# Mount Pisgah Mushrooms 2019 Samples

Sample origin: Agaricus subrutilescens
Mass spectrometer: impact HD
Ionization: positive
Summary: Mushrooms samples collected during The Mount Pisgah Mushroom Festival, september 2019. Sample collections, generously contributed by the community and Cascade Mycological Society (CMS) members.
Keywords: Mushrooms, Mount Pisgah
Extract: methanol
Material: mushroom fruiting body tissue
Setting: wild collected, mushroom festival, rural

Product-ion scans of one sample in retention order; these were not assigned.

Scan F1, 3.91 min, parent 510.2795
strong (>30%): 184.053 229.127
medium (5-30%): 95.057 104.079 109.074 133.076 135.092 149.109 154.988 155.083 163.091 173.000 180.118 198.130 230.131 269.163 277.203 309.100 320.247 335.224 351.244 352.141 423.255 490.288 491.250 491.291 492.260 508.299

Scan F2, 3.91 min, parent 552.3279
strong (>30%): 184.053
medium (5-30%): 104.079 185.057 534.315 552.327
weak (<5%): 86.065 124.974 452.238

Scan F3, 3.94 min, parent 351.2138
strong (>30%): 269.176 297.173
medium (5-30%): 145.077 155.062 157.079 171.096 175.091 183.096 189.109 195.096 211.130 251.165 252.167 270.180 282.148 290.199 298.176 308.208 315.184 316.185
weak (<5%): 107.058 131.060 133.076 147.094 152.120 159.093 169.079 299.182

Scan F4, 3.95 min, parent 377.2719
strong (>30%): 219.132 377.272
medium (5-30%): 217.153 220.135 234.157
weak (<5%): 218.157 375.256

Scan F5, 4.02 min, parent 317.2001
strong (>30%): 203.089
medium (5-30%): 107.057 109.073 119.059 131.059 135.055 143.061 145.077 147.056 149.073 157.079 159.094 161.074 163.091 171.059 185.077 187.055 188.062 197.112 201.109 213.110 227.127 253.180 269.177 271.155 271.192 299.189 317.198

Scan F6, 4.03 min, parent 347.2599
strong (>30%): 347.260
medium (5-30%): 161.085 204.144 345.251
weak (<5%): 109.073 155.084 162.091 173.094 203.136 205.146 217.154 288.052 344.247

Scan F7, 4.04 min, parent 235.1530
strong (>30%): 105.042 161.110
medium (5-30%): 93.039 106.045 119.059 133.076 159.094 162.114
weak (<5%): 81.038 91.024 103.026 107.058 131.060 135.057 147.094 155.046 189.146

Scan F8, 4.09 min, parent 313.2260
strong (>30%): 161.085 182.037
medium (5-30%): 108.977 126.006 136.975 162.088 164.025 165.010
weak (<5%): 81.038 93.040 95.056 107.057 120.054 121.075 135.092 146.060

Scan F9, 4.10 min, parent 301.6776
strong (>30%): 161.085 182.037
medium (5-30%): 81.038 95.056 108.977 109.073 123.018 126.005 136.975 147.020 149.073 159.095 162.089 164.025 165.009 181.029 183.040 187.056 235.118 255.198 299.081
weak (<5%): 107.058 121.075 145.080 147.057 147.094 189.107 197.113

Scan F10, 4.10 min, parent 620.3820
strong (>30%): 161.085 182.038
medium (5-30%): 162.088 335.248 336.252 442.266 443.270 540.005
weak (<5%): 126.005 164.025 165.009 183.040 261.208 317.236 477.985 558.014

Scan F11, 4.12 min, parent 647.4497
strong (>30%): 335.210
medium (5-30%): 317.198 336.213
weak (<5%): 318.201

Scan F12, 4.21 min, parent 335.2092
strong (>30%): 81.039 91.025 93.039 95.056 105.042 107.057 109.074 119.060 123.056 133.075 135.091 145.078 159.093 163.090 173.110 185.113 213.109 217.113 269.177 294.232 317.196 333.192 335.208
medium (5-30%): 147.057 175.089 227.126 315.191 333.165

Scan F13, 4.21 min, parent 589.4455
strong (>30%): 277.203 353.220
medium (5-30%): 151.088 157.063 161.110 259.191 278.206 295.214 354.224
weak (<5%): 95.057 121.074 135.091 163.090 175.127 317.235 331.240 369.186

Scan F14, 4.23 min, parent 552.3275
strong (>30%): 184.053
medium (5-30%): 104.078 185.057 256.080 312.110 326.126 423.232 552.327
weak (<5%): 299.101 368.175 518.321

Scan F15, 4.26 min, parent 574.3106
strong (>30%): 104.079 427.144 486.218
medium (5-30%): 136.037 146.959 184.053 298.068 303.145 387.111 391.240 399.150 428.147 487.222 497.224 515.237
weak (<5%): 86.065 206.036 263.112 275.015 429.149 498.225 516.242 574.309

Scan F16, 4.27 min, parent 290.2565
strong (>30%): 242.232 290.256
medium (5-30%): 88.045 118.059 243.235
weak (<5%): 81.038 105.040 245.175 272.245

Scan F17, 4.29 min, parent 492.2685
strong (>30%): 151.089 277.204 351.244
medium (5-30%): 83.053 95.054 109.074 121.075 133.077 137.071 147.094 149.108 153.067 161.109 163.090 165.105 184.052 227.113 229.127 231.194 278.208 335.251 352.245 353.258 409.268 427.277 431.213 455.275 490.279

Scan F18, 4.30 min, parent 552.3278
strong (>30%): 184.053
medium (5-30%): 104.078 185.057 256.080 299.101 312.110 424.204 518.321
weak (<5%): 86.065 124.974 222.072

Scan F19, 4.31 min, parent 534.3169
strong (>30%): 184.053
medium (5-30%): 104.078 185.057 534.316
weak (<5%): 124.974

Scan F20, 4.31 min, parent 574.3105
strong (>30%): 104.079 137.020 184.054 206.037 387.111 574.310
medium (5-30%): 86.065 146.957 159.097 263.115 275.012 278.060 288.146 299.050 304.081 321.085 333.189 334.092 388.112 391.237 427.145 446.184 497.219 515.241 571.281 571.372 572.324 572.368

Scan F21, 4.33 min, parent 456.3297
strong (>30%): 161.085 162.092 293.200 456.329
medium (5-30%): 104.079 109.073 163.099 164.109 174.094 175.102 184.053 187.102 188.110 201.121 202.126 215.136 246.194 271.204 285.221 294.202 367.230 368.247 370.219 385.240 440.310 441.308 453.307 454.299

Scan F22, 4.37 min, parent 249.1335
strong (>30%): 137.035
medium (5-30%): 79.023 81.038 91.023 107.057 109.037 133.077 138.038 151.052
weak (<5%): 105.041 110.040 111.018 125.034 130.039 131.059 135.055 145.078 147.058 151.088 161.075 247.190

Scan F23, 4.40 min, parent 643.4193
strong (>30%): 333.194 335.209
medium (5-30%): 334.199 336.214
weak (<5%): 317.201 331.177 357.194

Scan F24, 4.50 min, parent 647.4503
strong (>30%): 335.209
medium (5-30%): 333.194 334.197 336.213 337.222

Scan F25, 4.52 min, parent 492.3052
strong (>30%): 184.053
medium (5-30%): 86.065 104.079 124.974 185.057 492.306
weak (<5%): 309.231 474.295

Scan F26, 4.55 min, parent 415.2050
strong (>30%): 119.059
medium (5-30%): 107.057 120.063 135.055
weak (<5%): 91.024

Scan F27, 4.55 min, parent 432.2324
strong (>30%): 119.059 135.056
medium (5-30%): 107.058 120.062 129.029 136.059
weak (<5%): 91.024 111.017 133.040 147.041

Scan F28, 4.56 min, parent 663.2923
strong (>30%): 337.264
medium (5-30%): 98.955 154.988 229.031 335.209 337.227 338.228 338.267 371.204 437.190
weak (<5%): 172.999 211.019 234.961 290.990 309.002 331.178 351.174 353.192

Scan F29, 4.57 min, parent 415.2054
strong (>30%): 119.059
medium (5-30%): 107.057 120.062 135.055
weak (<5%): 91.024 133.040

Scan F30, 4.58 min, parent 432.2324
strong (>30%): 119.059 135.055
medium (5-30%): 107.057 120.063 129.029 136.059 249.105
weak (<5%): 91.023 105.041 111.018 133.040 236.134
